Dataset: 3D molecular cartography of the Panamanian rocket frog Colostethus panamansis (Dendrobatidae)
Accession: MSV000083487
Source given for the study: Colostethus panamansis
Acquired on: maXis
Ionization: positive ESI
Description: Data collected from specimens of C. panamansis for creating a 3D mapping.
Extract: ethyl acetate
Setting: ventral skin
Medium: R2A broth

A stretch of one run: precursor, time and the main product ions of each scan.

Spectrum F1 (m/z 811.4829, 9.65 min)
136.0599 9
147.0799 6
169.1324 15
244.1293 100
245.1310 10
348.0675 20
349.0709 7
440.2480 9
441.2562 7
469.2457 8

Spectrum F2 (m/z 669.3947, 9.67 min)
136.0619 7
195.1145 7
229.1589 6
263.1396 47
264.1465 8
342.1839 6
348.0720 15
360.1916 100
361.1957 24
622.0263 14

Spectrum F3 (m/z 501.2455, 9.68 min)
102.0566 12
130.0490 14
148.0601 33
197.1289 100
198.1310 18
225.1224 14
241.0842 35
253.1183 11
259.0925 47
277.1027 12

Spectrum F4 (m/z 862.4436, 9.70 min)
169.1354 22
197.1278 14
263.1399 100
264.1444 15
326.1710 60
327.1755 13
372.1563 36
443.2304 26
471.2268 26
600.2686 22

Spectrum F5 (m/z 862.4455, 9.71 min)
169.1333 22
197.1268 14
263.1384 100
264.1426 17
326.1705 58
327.1756 11
372.1549 37
443.2279 18
471.2228 24
600.2635 18

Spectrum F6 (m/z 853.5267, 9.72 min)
183.1481 100
211.1452 31
266.1122 46
348.0708 30
385.1887 40
413.1839 56
441.3053 43
510.2368 30
595.3271 39
623.3173 54

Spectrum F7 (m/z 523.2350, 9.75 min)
120.0833 21
152.0551 30
201.1240 18
226.1017 19
279.1313 20
348.1568 39
376.1430 35
394.1574 100
395.1642 36
521.2709 19

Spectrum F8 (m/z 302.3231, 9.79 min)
101.0229 47
107.0522 46
112.0404 47
151.0950 49
196.9135 48
213.1232 56
232.9316 62
235.0638 64
257.1031 100
284.2896 53

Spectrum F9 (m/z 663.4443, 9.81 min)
129.1018 5
183.1469 8
229.1549 100
230.1596 16
239.1375 7
313.1281 5
322.1769 27
323.1818 8
435.2541 5
622.0381 7

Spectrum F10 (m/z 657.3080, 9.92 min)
136.0642 20
157.0935 15
185.0919 17
235.0924 29
282.1050 9
313.1097 9
332.1466 100
333.1495 16
348.0696 17
655.3098 10

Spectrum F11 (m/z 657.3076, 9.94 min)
102.0518 11
157.0982 17
167.0922 12
185.0926 24
235.0953 22
332.1475 100
333.1437 19
334.1490 12
348.0660 11
655.1816 11

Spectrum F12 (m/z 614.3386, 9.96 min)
102.0540 49
132.0981 32
197.1275 100
213.0867 24
225.1204 32
241.0888 76
243.1345 84
259.0944 47
354.1688 64
355.1703 18

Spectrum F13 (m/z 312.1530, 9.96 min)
156.0792 22
168.0789 12
182.0975 7
188.0722 16
194.0912 11
249.0932 10
266.1331 13
267.1146 13
295.1083 100
296.1106 28

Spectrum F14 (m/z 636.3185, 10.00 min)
189.0877 16
211.0866 15
237.1206 16
245.0807 27
277.1318 16
348.0687 22
360.1071 39
505.1823 15
523.2024 100
524.2147 26

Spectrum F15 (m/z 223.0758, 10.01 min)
105.0694 35
108.0331 30
136.0643 50
168.0481 29
177.1119 27
190.9976 100
207.0349 95
208.0310 30
209.0123 79
210.0076 27

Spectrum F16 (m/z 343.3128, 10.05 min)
99.0714 7
105.0731 7
106.0737 8
149.1033 8
211.1449 9
219.1187 8
225.0957 11
227.0638 9
240.2320 100
241.2399 11

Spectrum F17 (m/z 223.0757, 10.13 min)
141.9347 21
146.0544 31
191.0030 36
191.0249 25
192.9841 21
207.0370 65
208.0359 42
209.0098 100
213.0161 21
214.9970 24

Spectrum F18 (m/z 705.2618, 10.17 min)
136.0625 52
166.0490 5
245.0832 8
254.1336 5
263.1505 5
348.0731 100
349.0744 15
380.1396 6
382.2022 5
385.1349 5

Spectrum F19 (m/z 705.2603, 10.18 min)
136.0613 38
212.1077 5
213.0816 5
237.0993 6
285.1191 5
348.0707 100
349.0714 15
380.1389 7
402.1700 5
703.3174 5

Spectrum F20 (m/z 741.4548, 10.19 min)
255.1149 30
283.1067 100
284.1122 28
344.1554 11
348.0712 16
380.1617 99
381.1559 38
465.2376 14
493.2213 12
493.2573 16

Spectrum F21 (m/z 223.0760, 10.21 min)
137.0699 42
139.0835 15
172.0117 12
183.0761 31
191.0011 100
191.9993 20
207.0326 92
208.0308 36
209.0105 86
211.0061 17

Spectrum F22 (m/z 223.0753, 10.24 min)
123.0441 25
123.0573 25
137.0701 48
138.0771 26
149.1312 29
183.0707 34
191.0003 36
207.0290 37
209.0093 100
221.1616 25

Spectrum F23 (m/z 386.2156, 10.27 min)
154.1585 23
156.1095 6
159.1127 6
196.1693 11
214.1794 100
214.2436 7
215.1855 20
224.0462 5
255.1721 6
326.1523 6

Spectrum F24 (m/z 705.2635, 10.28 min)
112.0803 11
136.0627 51
152.0570 17
183.1536 9
207.1364 11
213.0161 15
331.1397 16
348.0737 100
349.0855 17
471.1505 11

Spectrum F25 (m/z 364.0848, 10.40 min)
135.0311 12
152.0571 100
153.0370 4
153.0598 11
154.0208 5
161.0746 4
161.1022 4
164.9898 7
222.1259 5
268.1340 5

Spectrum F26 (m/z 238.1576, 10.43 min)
109.0655 13
111.0434 4
123.0466 4
136.1142 11
148.0745 20
149.0876 4
150.1270 4
178.1220 100
179.1270 12
194.1437 4

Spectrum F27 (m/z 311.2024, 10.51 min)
111.0443 9
131.0839 7
152.1015 7
153.0540 20
164.0904 7
209.1159 100
210.1234 16
219.1786 7
237.1140 18
240.1603 7

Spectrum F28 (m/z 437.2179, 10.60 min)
153.0502 53
162.0806 50
213.0641 51
219.0764 58
220.1053 65
227.0989 55
311.1310 58
389.1814 54
390.1742 79
435.2331 100

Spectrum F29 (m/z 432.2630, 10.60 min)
107.0859 15
111.0434 9
119.0859 100
120.0892 9
135.0798 37
137.0737 9
182.1302 15
388.1813 7
429.2823 10
432.2567 10

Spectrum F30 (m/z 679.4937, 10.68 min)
152.0620 100
154.0903 37
245.1204 34
277.1468 36
286.7700 33
321.1209 41
347.1146 38
348.0659 88
372.2018 39
527.2207 39

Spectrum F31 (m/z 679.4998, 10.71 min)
111.0804 83
143.1310 59
229.1163 69
310.9956 60
321.2339 82
348.0639 60
367.1936 63
377.1355 59
591.2728 100
677.4557 75

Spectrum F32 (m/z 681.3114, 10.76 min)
136.0623 42
152.0528 17
325.2454 17
335.2218 27
591.2781 100
593.2822 22
635.2698 22
678.2578 22
678.4585 35
679.4579 26

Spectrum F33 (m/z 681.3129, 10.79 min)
337.2364 33
348.0665 48
351.2019 52
355.1981 38
435.2495 37
591.2750 100
592.2830 37
636.2823 35
679.4459 48
679.4777 48

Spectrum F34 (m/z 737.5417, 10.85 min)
136.0618 100
174.0356 30
284.1261 29
367.3608 28
374.0676 29
453.0172 27
720.3535 31
734.5165 27
735.3096 29
735.4731 35

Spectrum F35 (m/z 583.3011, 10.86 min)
179.0528 35
185.1699 45
241.0789 35
245.0974 100
245.9573 31
252.9424 35
297.1285 34
321.0352 30
465.1432 31
558.0147 37

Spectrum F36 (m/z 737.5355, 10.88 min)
136.0658 93
136.0815 73
243.1398 97
251.1307 85
282.1472 79
357.1767 74
467.2337 75
622.0150 75
678.2864 75
735.4869 100

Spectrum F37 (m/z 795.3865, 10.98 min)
315.1276 66
330.0652 78
361.1887 66
364.1689 63
437.1797 87
492.2173 72
515.1765 65
647.2457 68
705.3596 100
706.3345 79

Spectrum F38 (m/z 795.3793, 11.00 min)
137.0600 47
169.0843 44
173.0817 59
244.1368 40
263.1446 40
315.1366 40
339.0959 40
609.1360 41
705.3553 88
706.3505 100

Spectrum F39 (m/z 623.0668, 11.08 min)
331.9532 12
393.9714 19
413.9746 17
415.9719 13
455.9885 20
475.9932 24
477.9924 34
540.0060 100
541.0112 12
558.0150 28

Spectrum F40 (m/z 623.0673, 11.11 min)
331.9545 12
393.9729 21
413.9783 15
415.9708 14
455.9885 21
475.9944 25
477.9896 37
540.0063 100
541.0133 13
558.0158 33

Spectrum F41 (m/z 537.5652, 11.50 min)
136.0768 5
162.0937 4
281.2944 20
282.2804 100
283.2818 22
284.3036 12
285.0421 11
299.3075 11
305.2487 5
461.2762 4

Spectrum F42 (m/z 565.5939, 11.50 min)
281.2907 19
282.2783 91
299.3062 13
309.3252 13
310.3118 100
311.3105 13
319.2314 7
321.2411 7
327.3341 13
521.2838 9

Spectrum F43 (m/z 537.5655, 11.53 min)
256.2626 25
281.2941 10
282.2798 100
283.2768 8
284.2917 13
299.3064 11
311.2904 10
461.2885 4
462.2883 3
477.3663 4

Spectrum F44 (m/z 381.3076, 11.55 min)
112.0757 16
134.0741 15
212.1072 15
234.1161 21
261.1770 14
291.1730 33
292.1717 30
336.1632 20
336.2305 100
337.2262 16

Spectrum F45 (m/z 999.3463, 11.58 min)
103.0721 12
225.0461 7
269.1809 6
355.0713 7
435.2845 7
443.0726 7
449.2324 6
483.2324 7
554.0094 100
555.0151 23

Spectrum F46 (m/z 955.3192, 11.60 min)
103.0786 6
191.1280 7
256.9978 6
301.1867 5
406.2276 6
554.0101 100
555.0151 16
556.0114 9
607.9811 5
953.4236 11

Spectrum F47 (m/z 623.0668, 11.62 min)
331.9545 13
393.9702 22
413.9782 16
415.9748 13
455.9917 22
475.9946 24
477.9898 35
540.0059 100
541.0129 12
558.0170 40

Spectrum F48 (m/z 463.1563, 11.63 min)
211.0284 10
223.0633 45
225.0418 77
226.0445 19
227.0256 27
281.0521 23
283.0319 10
299.0610 100
300.0617 34
355.0670 9

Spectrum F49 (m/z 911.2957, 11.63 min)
103.0781 11
117.0900 6
131.0035 5
173.1512 5
265.1037 7
287.1476 7
554.0079 100
555.0137 20
555.9995 5
909.3951 8

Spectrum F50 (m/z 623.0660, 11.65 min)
351.9570 13
393.9724 22
413.9763 12
415.9714 14
455.9880 16
475.9909 19
477.9897 43
540.0071 100
541.0067 13
558.0143 31

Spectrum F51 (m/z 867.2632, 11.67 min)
103.0738 9
133.0840 10
147.1002 9
163.2103 8
232.0041 10
388.1051 10
554.0103 100
555.0121 19
734.1149 8
867.2620 9

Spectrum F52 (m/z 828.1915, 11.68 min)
156.0742 71
170.0940 75
185.0739 92
197.0804 73
202.0729 68
213.1110 100
330.1830 91
554.0063 91
555.0098 70
679.3138 61

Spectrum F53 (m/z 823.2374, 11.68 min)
132.0704 7
199.1207 8
343.2253 8
411.0879 7
554.0087 100
555.0183 14
684.4167 7
820.4088 15
821.3631 10
821.4359 12

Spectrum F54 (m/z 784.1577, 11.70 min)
141.0553 35
169.0902 27
185.0788 40
197.0811 18
229.1046 47
286.1670 100
287.1695 24
422.1683 16
477.1755 20
781.5419 24

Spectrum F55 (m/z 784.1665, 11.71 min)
141.0986 31
157.0874 32
185.0791 83
229.1089 100
286.1611 65
321.1880 43
484.3418 32
554.0023 30
588.2773 31
782.3586 34

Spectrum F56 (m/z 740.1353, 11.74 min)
125.0630 27
141.0524 46
170.0890 29
181.9748 27
185.0779 31
202.0834 26
242.1344 100
323.1236 44
556.0024 52
737.5097 34

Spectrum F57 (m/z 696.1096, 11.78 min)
97.0259 21
138.0887 34
142.9462 21
183.1176 19
198.1062 71
239.1844 20
320.1009 19
321.1343 23
323.1229 21
693.4716 100

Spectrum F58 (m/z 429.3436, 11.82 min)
166.0145 61
227.0658 62
249.1628 94
268.1567 61
298.1638 65
301.1014 63
311.2986 81
387.1928 87
427.2444 99
427.3315 100

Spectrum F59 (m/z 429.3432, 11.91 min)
111.1181 46
137.0644 66
187.1177 50
238.1562 48
298.1605 100
311.2992 60
322.1562 45
387.2012 54
427.2162 45
427.3385 75

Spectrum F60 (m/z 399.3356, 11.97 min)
155.1430 31
161.1372 31
166.0959 38
193.0931 36
234.0356 34
243.0838 34
249.1499 34
291.1700 34
336.2314 100
397.2855 38

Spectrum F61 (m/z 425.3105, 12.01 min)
171.0163 80
193.0892 51
209.0861 68
211.1488 60
237.1113 53
298.1687 71
333.1325 100
338.1549 52
353.1679 56
378.2276 58

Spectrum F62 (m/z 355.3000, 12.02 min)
173.0350 69
175.0831 100
197.0773 55
228.0261 59
241.1127 55
270.9600 65
308.1328 70
310.1459 55
353.2233 60
353.3633 61

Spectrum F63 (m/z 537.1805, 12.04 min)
223.0623 13
225.0477 23
281.2931 13
282.2794 100
283.2877 33
285.0089 35
299.0613 48
299.3063 15
300.0581 11
355.0690 44

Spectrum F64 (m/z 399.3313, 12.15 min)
95.0912 27
156.1368 48
243.0737 56
256.1420 29
261.0829 27
279.1738 36
291.1648 53
306.2826 25
336.2297 100
397.3485 26

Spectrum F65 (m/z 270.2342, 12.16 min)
98.0617 38
126.0886 11
167.1179 15
168.1012 53
169.1042 10
206.1229 7
207.1503 17
225.1154 7
225.1605 100
226.1395 20

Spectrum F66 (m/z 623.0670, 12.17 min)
351.9673 13
393.9730 21
413.9786 13
415.9738 13
455.9890 20
475.9876 16
477.9915 37
540.0079 100
541.0105 14
558.0199 31

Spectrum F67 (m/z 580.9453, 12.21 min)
157.1268 54
175.1321 79
233.1784 73
237.1147 78
251.1221 92
282.2731 51
389.2456 73
578.3041 53
578.6627 100
579.2074 61

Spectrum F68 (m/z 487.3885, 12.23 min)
97.1002 40
153.0526 35
172.9718 35
367.2187 37
382.0120 36
444.3547 72
446.3495 36
450.3344 39
472.1686 41
485.3481 100

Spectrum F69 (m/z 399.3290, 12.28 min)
171.0746 33
202.1737 26
251.1388 30
256.0946 27
275.0820 31
291.1778 35
336.2251 100
337.2288 44
363.1759 28
397.2530 27

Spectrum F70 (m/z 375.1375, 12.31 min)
149.0568 18
176.0774 9
183.0822 11
183.0982 10
190.0470 11
211.0837 100
212.0835 11
229.0928 12
281.0101 9
331.1252 13

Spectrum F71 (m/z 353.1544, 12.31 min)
147.0908 22
159.0946 27
173.1075 32
175.0870 100
176.0903 12
180.1195 10
185.1152 11
189.1000 15
291.1353 20
309.1440 37

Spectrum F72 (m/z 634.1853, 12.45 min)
223.0642 72
225.0577 90
226.0644 55
301.0605 48
355.0740 58
356.0729 99
357.0688 100
358.0667 71
359.0699 62
361.0252 51

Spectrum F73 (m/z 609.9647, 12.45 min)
149.0461 24
223.0646 21
285.0110 27
299.0622 34
303.0255 26
355.0762 100
356.0732 43
359.0326 34
373.0799 20
517.2864 21

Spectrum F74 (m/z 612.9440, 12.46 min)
175.1325 22
223.0609 25
233.1705 26
285.0127 26
299.0586 19
355.0692 100
356.0682 31
373.0829 25
517.2763 20
611.3958 27

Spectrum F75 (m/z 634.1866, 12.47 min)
169.0553 38
223.0630 88
225.0600 66
227.0388 39
285.0156 40
287.0082 53
301.0639 45
356.0692 41
357.0708 100
358.0715 51

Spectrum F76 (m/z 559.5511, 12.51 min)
109.0916 50
197.0788 59
219.1302 69
223.0612 56
254.1118 55
283.1019 69
301.0546 52
393.2530 50
413.1708 55
517.2766 100

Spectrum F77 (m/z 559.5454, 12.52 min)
123.0400 74
153.0538 100
197.1221 89
257.1422 82
263.1279 82
301.0540 74
313.1509 69
557.3040 73
557.4156 72
557.4509 96

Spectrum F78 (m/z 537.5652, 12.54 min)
140.9906 3
239.1207 3
281.2916 12
282.2799 100
283.2839 25
285.0470 3
299.3072 11
300.3104 3
353.2844 3
461.2686 6

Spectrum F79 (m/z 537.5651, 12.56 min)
169.1040 4
228.0794 4
235.2217 4
254.2461 4
281.2910 8
282.2812 100
283.2777 17
299.3063 13
461.2802 6
462.2790 4

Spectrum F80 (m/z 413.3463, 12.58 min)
112.0740 78
123.1168 96
177.0861 83
231.0703 79
267.0776 100
291.1707 84
298.1210 78
309.1138 78
339.0904 80
395.2704 74

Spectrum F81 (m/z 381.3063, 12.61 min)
103.1218 13
112.0728 22
121.0598 13
157.1327 21
234.1116 81
279.1661 20
291.1736 98
292.1696 15
293.1872 17
336.2282 100

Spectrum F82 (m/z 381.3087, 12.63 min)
112.0730 24
180.1002 23
225.1615 23
234.1145 46
235.1128 25
291.1755 100
292.1723 16
295.2019 18
336.2261 98
337.2470 23

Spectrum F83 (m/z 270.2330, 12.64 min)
98.0562 7
140.1072 18
154.0839 7
167.1161 11
168.1007 33
207.1490 13
208.1565 8
225.1604 100
226.1411 23
226.1645 14

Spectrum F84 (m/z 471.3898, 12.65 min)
107.0834 66
151.1514 69
164.1574 71
235.0770 64
287.1724 64
308.0514 77
335.2129 71
355.1700 64
432.8187 75
469.3314 100

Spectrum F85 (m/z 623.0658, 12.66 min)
331.9533 12
393.9685 22
413.9753 9
415.9763 14
455.9860 22
475.9920 15
477.9887 44
540.0067 100
541.0181 21
558.0172 22

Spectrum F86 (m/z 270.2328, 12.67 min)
98.0608 12
112.0738 14
126.0912 10
167.1156 10
168.1042 46
207.1488 35
208.1498 11
224.1339 16
225.1609 100
226.1636 9

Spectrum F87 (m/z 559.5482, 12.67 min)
123.1151 79
125.1052 60
147.0023 67
149.0223 61
165.0840 100
185.1002 57
423.2283 70
429.2184 58
557.1705 84
557.4111 97

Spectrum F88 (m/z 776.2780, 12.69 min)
223.0645 61
285.0061 43
299.0619 76
300.0605 23
355.0706 100
356.0723 39
357.0713 30
359.0294 75
371.1020 48
429.0891 39

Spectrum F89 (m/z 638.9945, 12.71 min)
99.0811 41
117.0907 100
135.1030 28
175.1318 25
196.1022 27
233.1737 42
310.1359 25
487.3275 26
505.3427 31
595.2726 25

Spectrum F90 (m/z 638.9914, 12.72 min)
101.0751 26
117.0929 100
133.0873 23
175.1381 54
176.1400 23
233.1729 32
331.2114 22
367.1602 23
408.3011 24
637.3058 21

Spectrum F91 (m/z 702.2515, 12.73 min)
223.0640 38
225.0432 24
285.0101 23
297.0796 28
299.0591 41
355.0721 100
357.0719 26
359.0271 23
361.0272 19
430.0806 20

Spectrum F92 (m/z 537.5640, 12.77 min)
233.0923 2
254.2485 2
281.2935 15
282.2788 100
283.0283 3
283.2790 19
284.2832 2
299.3032 17
300.3055 5

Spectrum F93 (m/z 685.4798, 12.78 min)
253.1025 93
552.3152 69
553.3414 90
559.5277 65
591.2975 93
629.1369 69
682.2805 100
683.2689 76
683.3566 88
683.4329 66

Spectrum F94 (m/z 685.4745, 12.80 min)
492.2264 49
497.2713 100
543.3182 55
553.3398 90
592.3022 62
609.3820 63
682.2891 50
683.2597 53
683.3286 68
683.4403 54

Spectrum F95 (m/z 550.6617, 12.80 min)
134.9064 64
136.8973 66
144.0758 62
176.0697 72
178.1097 62
179.0741 62
189.1311 78
193.0105 100
282.2856 80
285.0825 85

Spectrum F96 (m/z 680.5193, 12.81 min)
439.2020 16
495.2626 87
496.2710 47
551.3276 100
552.3245 37
607.3807 85
608.3948 33
663.4489 31
664.4563 18
677.4414 17

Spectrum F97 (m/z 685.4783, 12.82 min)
153.1601 45
167.0705 42
177.1254 48
205.0468 57
496.2521 45
497.2839 100
552.3257 59
553.3383 56
608.4365 50
682.2881 72

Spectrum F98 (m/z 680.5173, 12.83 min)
439.2076 19
495.2635 83
496.2682 30
551.3304 100
552.3345 45
607.3939 82
608.4018 31
663.4576 32
664.4615 27
678.4384 16

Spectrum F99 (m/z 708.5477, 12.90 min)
223.0645 100
299.0631 69
300.0623 51
301.0668 50
355.0685 41
357.0673 71
358.0733 94
361.0216 75
551.3263 40
607.3953 60

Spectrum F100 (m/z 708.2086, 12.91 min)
167.0562 49
223.0662 55
299.0632 70
300.0619 46
301.0601 59
356.0724 78
357.0671 100
358.0669 54
360.0310 45
361.0278 52
